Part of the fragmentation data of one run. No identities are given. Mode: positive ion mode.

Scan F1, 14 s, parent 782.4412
256.8198 100
254.8230 60
432.6942 56
258.8169 52
430.6953 51
374.7334 42
372.7368 41
314.7783 35
196.8635 33
490.6513 32
198.8605 28
316.7746 24
434.6900 23
548.6095 20
488.6550 17
312.7804 16
550.6085 15
370.7388 14
428.6988 12
546.6151 9
606.5705 9
260.8142 8
608.5669 8
376.7270 8
200.8590 7
486.6613 6
318.7747 6
436.6888 5
604.5717 5
552.6056 4
666.5179 4

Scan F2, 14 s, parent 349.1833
349.1828 100
177.0487 20
269.1341 5
191.0291 3
157.0096 3
291.1162 2
196.8644 2
347.1699 2
215.1252 2
289.0021 2
210.8548 2
192.8443 1
232.0936 1

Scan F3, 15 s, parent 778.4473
511.2155 100
256.8203 84
254.8227 82
569.1769 63
196.8643 45
430.6946 43
627.1370 42
372.7372 34
629.1329 31
198.8617 30
513.2156 28
428.7007 26
314.7775 25
432.6919 25
571.1710 24
370.7378 24
512.2190 24
488.6532 23
453.2561 21
312.7803 21
374.7320 20
546.6150 18
570.1826 18
743.0519 16
628.1385 16
258.8172 15
490.6519 14
486.6578 12
548.6097 12
745.0530 12
431.2767 9
604.5745 8
454.2590 7
316.7783 7
685.0861 7
778.4504 7

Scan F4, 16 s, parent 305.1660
170.9547 100
188.9653 100
152.9437 84
233.1494 19
206.9748 14
303.1433 11
151.0706 8
212.2348 8
248.9684 7
303.1753 7
230.9590 7
234.1492 4
165.0066 4
167.0844 4

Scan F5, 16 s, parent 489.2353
453.2579 100
355.2626 93
431.2762 34
454.2620 28
356.2672 26
489.2356 21
373.2732 15
432.2808 8
213.1621 7
471.2690 6
487.2901 5
177.0477 5
245.1531 5
455.2636 5
227.1433 5
247.1670 5
435.2507 5
337.2491 4
159.1150 3
374.2724 3

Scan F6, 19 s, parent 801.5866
355.2625 100
373.2733 40
356.2658 28
357.2777 15
374.2767 12
337.2527 6
358.2792 3

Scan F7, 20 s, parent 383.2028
305.1709 100
269.1364 37
188.9658 32
152.9432 29
170.9537 27
383.2047 20
381.2613 17
251.1271 13
306.1745 13
307.1880 10
151.0716 9
245.0665 9
248.9679 8
270.1411 8
171.0606 8
165.0829 7
233.1512 7
263.0793 7
230.9582 6
252.0811 6
244.0843 6
199.0222 5
154.9092 5
287.1492 5
207.0545 5
343.1754 4
355.2638 4
261.0948 4
224.1270 4
237.1489 4
313.1813 4
145.1013 4
381.2204 4
321.1402 3

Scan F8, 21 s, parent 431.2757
431.2781 100
181.0112 12
157.0119 8
429.2684 8
315.1470 7
269.1318 7
313.1828 6
215.0238 5
351.1631 5
355.1863 5
333.1319 5
279.1219 4
297.1389 4
371.1667 4
235.0605 4
329.1585 4
351.1354 4
313.1317 4

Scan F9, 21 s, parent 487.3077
355.2622 100
356.2658 32
373.2722 10
245.1518 8
213.1614 6
337.2510 6
247.1686 4
159.1160 4
357.2694 4
319.2392 4
374.2786 4
227.1779 4

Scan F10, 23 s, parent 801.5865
355.2624 100
373.2728 44
356.2657 25
357.2774 15
374.2760 11
337.2531 5
358.2787 3

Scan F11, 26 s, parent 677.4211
269.1346 100
431.2751 18
270.1382 16
355.2641 6
228.1957 4
432.2793 4
465.2472 3
529.3137 3

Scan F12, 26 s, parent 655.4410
355.2623 100
226.1791 40
356.2658 34
373.2731 18
247.1558 17
227.1766 8
337.2520 8
357.2699 8
229.1408 7
374.2784 7
465.2551 7
407.2738 6
383.2017 6
244.1891 5
496.2835 4
208.1668 4
341.1641 4
411.2346 4
319.2366 3
245.1548 3
410.2955 3
413.2695 3
211.1313 3
338.2522 3
358.2750 3

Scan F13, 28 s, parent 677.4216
269.1347 100
431.2757 13
270.1387 13
355.2616 7
228.1962 5
266.1734 4
432.2781 4
356.2631 4
271.1437 3

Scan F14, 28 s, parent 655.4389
355.2616 100
226.1792 43
356.2675 24
373.2705 23
247.1520 21
229.1412 10
337.2484 8
374.2779 8
245.1497 6
213.1616 6
357.2733 5
227.1837 5
211.1328 5
269.1318 4
259.1701 4
245.1894 4
244.1876 4
383.2038 4
267.1548 3
214.1682 3

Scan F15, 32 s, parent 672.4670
355.2628 100
373.2722 48
269.1353 48
356.2660 23
431.2747 20
374.2780 15
266.1711 12
247.1556 10
426.3216 8
391.2797 7
357.2703 6
283.1900 6
229.1430 5
267.1554 5
265.1435 5
465.2527 4
427.3270 4
321.1208 4
265.1812 4

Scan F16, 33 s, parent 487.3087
355.2626 100
356.2664 32
373.2737 10
245.1531 8
213.1622 8
337.2516 5
159.1148 5
199.1470 4
357.2706 4
227.1782 4
145.1004 4
319.2422 3
374.2761 3
247.1677 3
147.1168 3

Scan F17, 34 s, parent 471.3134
355.2617 100
357.2758 25
356.2688 24
313.1420 20
149.1313 16
373.2742 10
225.1159 9
213.1630 9
314.1476 8
247.1663 8
241.1936 7
358.2857 7
159.1178 7
175.1497 6
319.2447 6
295.1327 6
319.1378 6
332.1640 6
161.1293 5
269.1291 5
261.1879 5
221.1546 5
331.1662 5
227.1425 5
245.1574 5
191.1063 5
299.2152 4
201.1645 4
275.2015 4
145.0951 4
147.1165 4
339.2640 4

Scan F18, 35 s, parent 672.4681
355.2627 100
373.2731 45
269.1358 34
356.2664 22
431.2726 17
266.1727 11
374.2779 10
426.3202 9
267.1583 7
247.1565 7
357.2727 5
391.2858 4
465.2514 4
429.2570 3
283.1929 3

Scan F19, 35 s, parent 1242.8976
373.2735 100
426.3214 100
817.5821 52
355.2616 44
427.3252 29
374.2768 29
818.5872 24
391.2839 14
431.2747 14
356.2671 14
799.5695 8
819.5868 6
839.5666 5
800.5684 5
834.6040 5
428.3281 4
835.6130 3
392.2838 3
375.2805 3

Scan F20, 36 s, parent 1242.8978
426.3207 100
373.2733 90
817.5842 54
355.2628 45
427.3228 28
818.5886 27
374.2753 23
391.2835 12
356.2661 12
431.2751 12
799.5701 8
819.5958 6
839.5676 5
392.2895 5
834.6082 5
800.5765 4
428.3273 3

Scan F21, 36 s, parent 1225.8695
373.2736 100
355.2627 61
374.2768 27
817.5823 20
356.2664 17
818.5892 11
799.5714 7
391.2866 7
800.5753 4
375.2808 4

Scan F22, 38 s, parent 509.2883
431.2766 100
432.2805 23
355.2615 17
465.2533 10
265.1399 6
447.2425 6
269.1371 6
356.2664 5
433.2801 4
466.2625 4
483.2660 3
450.2861 3
449.2846 3

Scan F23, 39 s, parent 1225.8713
373.2735 100
355.2630 59
374.2766 28
817.5837 24
356.2661 13
818.5854 12
799.5744 8
391.2836 6
819.5928 4
800.5768 4
375.2816 4

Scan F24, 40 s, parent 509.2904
431.2764 100
432.2802 30
355.2629 17
465.2462 10
447.2470 7
356.2687 7
449.2835 7
433.2823 6
466.2531 4
448.2471 4
265.1414 3
483.2607 3

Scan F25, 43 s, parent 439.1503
319.1419 100
301.1325 47
283.1223 36
379.2099 23
320.1426 16
317.2172 16
379.1422 15
337.1533 8
318.2199 8
299.2034 7
380.2149 6
361.1979 6
361.1328 6
301.2047 5
300.2057 5
281.1998 5
429.2266 5
341.1576 5
317.1288 5
284.1241 5
355.2617 5
411.2215 4
271.0973 4
342.1577 4
277.1552 4
381.2137 4
437.2511 4
253.1066 4
377.2059 4
437.1947 4

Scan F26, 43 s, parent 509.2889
431.2765 100
432.2789 27
355.2630 22
465.2501 20
433.2831 8
356.2634 7
483.2631 7
449.2903 6
447.2461 5
429.2371 4
448.2422 3
466.2548 3

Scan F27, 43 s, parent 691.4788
283.1884 100
355.2638 70
465.2510 60
431.2746 38
265.1792 35
284.1902 24
447.2425 21
432.2779 17
357.2755 17
373.2686 16
219.1715 16
356.2709 14
281.1700 13
211.1440 12
483.2580 11
383.2027 11
266.1827 10
466.2505 9
247.1704 9
191.1786 8
433.2775 8
283.1543 7
445.2924 7
269.2242 6
448.2434 6
201.1602 6
233.1596 6
285.1708 5
301.2151 5
449.2820 5

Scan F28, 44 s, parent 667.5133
355.2631 100
383.2042 31
356.2654 30
373.2717 25
449.2596 12
374.2795 9
384.2062 6
357.2762 5
465.2477 5
466.2459 4
213.1666 4
509.2586 4
269.1343 3
431.2595 3
319.2387 3

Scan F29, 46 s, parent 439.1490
319.1421 100
301.1307 44
283.1212 24
320.1456 14
317.2128 13
379.2098 11
337.1508 9
302.1325 9
299.2061 6
379.1459 6
265.1121 6
284.1215 5
281.1931 5
361.1303 5
355.2614 4
245.1078 4
227.0913 4
318.2108 4
343.1789 4
349.2471 3

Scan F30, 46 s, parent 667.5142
355.2628 100
356.2663 29
383.2037 28
373.2728 20
337.2530 10
449.2560 8
384.2067 8
374.2747 7
269.1357 6
357.2740 5
245.1531 5
343.1814 5
358.2818 4
467.2605 3
437.1865 3

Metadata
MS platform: maXis
Method: LC-MS/MS, maXis Q-ToF, positive mode
Run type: standard
Material: synthetic acyl ester mixture with fatty acid C22:2
Dataset: Synthetic mixtures of acyl esters
Repository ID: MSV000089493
